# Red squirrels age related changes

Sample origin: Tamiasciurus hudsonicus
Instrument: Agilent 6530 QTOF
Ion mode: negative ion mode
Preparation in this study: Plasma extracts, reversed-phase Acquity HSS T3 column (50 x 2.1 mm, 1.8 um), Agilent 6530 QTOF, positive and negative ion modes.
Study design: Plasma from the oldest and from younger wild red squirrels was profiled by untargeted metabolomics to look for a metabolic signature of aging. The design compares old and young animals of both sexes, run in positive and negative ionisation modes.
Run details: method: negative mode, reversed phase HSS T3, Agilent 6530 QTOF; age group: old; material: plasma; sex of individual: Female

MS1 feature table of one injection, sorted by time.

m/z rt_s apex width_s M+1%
419.156 1386 1.3e3 4 -
860.561 1387 2.0e3 6 -
218.954 1387 1.3e3 10 -
433.219 1388 1.5e3 5 -
357.280 1388 7.2e3 4 29
468.219 1388 2.8e3 3 -
363.251 1388 1.9e3 4 -
458.197 1388 1.4e3 5 -
425.221 1388 1.4e3 5 -
858.547 1389 3.5e3 6 49
164.926 1389 1.6e3 11 -
597.352 1389 1.4e3 6 -
102.950 1390 2.2e3 9 -
687.578 1390 1.9e3 5 49
205.840 1390 1.6e3 4 -
201.889 1390 1.5e3 4 -
207.837 1390 1.3e3 6 -
163.898 1391 5.8e3 8 -
159.946 1391 2.0e3 4 -
115.920 1391 1.9e3 16 -
115.955 1391 1.4e3 5 -
165.895 1391 2.4e3 8 -
121.905 1391 1.8e3 8 -
173.929 1392 5.6e3 3 -
129.936 1392 4.8e3 8 -
102.946 1392 2.3e3 5 -
593.471 1392 2.0e3 6 -
197.022 1392 1.8e3 7 -
362.944 1392 1.7e3 12 -
168.030 1392 1.5e3 3 -
491.360 1392 7.8e3 4 41
499.379 1392 7.6e3 3 38
501.394 1392 7.0e3 3 30
279.233 1392 6.7e3 2 21
393.270 1392 5.6e3 3 32
119.908 1392 4.7e3 8 -
179.056 1392 4.1e3 4 -
215.033 1392 3.9e3 6 -
587.433 1392 3.3e3 3 -
128.949 1392 3.3e3 37 -
593.479 1392 3.1e3 4 -
451.371 1392 2.8e3 3 -
573.451 1392 2.5e3 2 -
575.465 1392 2.2e3 2 -
953.538 1392 2.2e3 60 -
495.367 1392 2.2e3 4 -
439.376 1392 2.1e3 3 -
161.045 1392 1.9e3 4 -
577.481 1392 1.9e3 3 -
162.839 1392 1.8e3 7 -
297.274 1392 1.8e3 3 -
160.842 1392 1.8e3 7 -
494.362 1392 1.7e3 3 -
483.332 1392 1.6e3 6 -
217.031 1392 1.5e3 5 -
407.316 1392 1.5e3 3 -
135.898 1392 1.4e3 9 -
482.335 1392 1.3e3 6 -
629.554 1393 5.1e3 3 49
729.624 1393 4.9e3 2 56
463.325 1393 3.2e3 3 -
445.317 1393 2.6e3 2 -
740.522 1393 2.0e3 5 49
422.413 1393 1.7e3 3 -
225.063 1393 1.4e3 7 -
944.688 1393 1.4e3 5 -
137.025 1393 1.4e3 5 -
465.354 1393 1.3e3 3 -
953.704 1393 1.3e3 11 -
470.198 1393 7.6e3 4 40
567.535 1393 6.7e3 3 46
659.434 1393 4.7e3 4 38
680.496 1393 4.5e3 3 54
693.514 1393 3.7e3 3 -
458.225 1393 3.4e3 5 -
587.203 1393 2.4e3 6 -
441.257 1393 2.3e3 7 -
825.469 1393 2.2e3 5 -
454.220 1393 1.9e3 5 -
602.208 1393 1.8e3 5 -
662.434 1393 1.5e3 5 -
397.229 1393 1.5e3 8 -
415.131 1393 1.5e3 5 -
413.206 1394 6.6e3 5 -
460.171 1394 6.0e3 4 37
691.527 1394 4.7e3 4 -
487.228 1394 4.1e3 5 -
684.457 1394 3.7e3 4 56
946.716 1394 3.0e3 4 81
398.215 1394 2.9e3 4 -
481.207 1394 2.7e3 6 -
762.477 1394 2.1e3 4 50
648.467 1394 1.8e3 4 -
322.239 1394 1.8e3 4 -
450.183 1394 1.5e3 4 -
907.728 1394 6.3e3 3 64
669.461 1394 5.0e3 4 47
895.772 1394 4.6e3 3 59
440.156 1394 3.5e3 3 24
409.138 1394 3.4e3 4 -
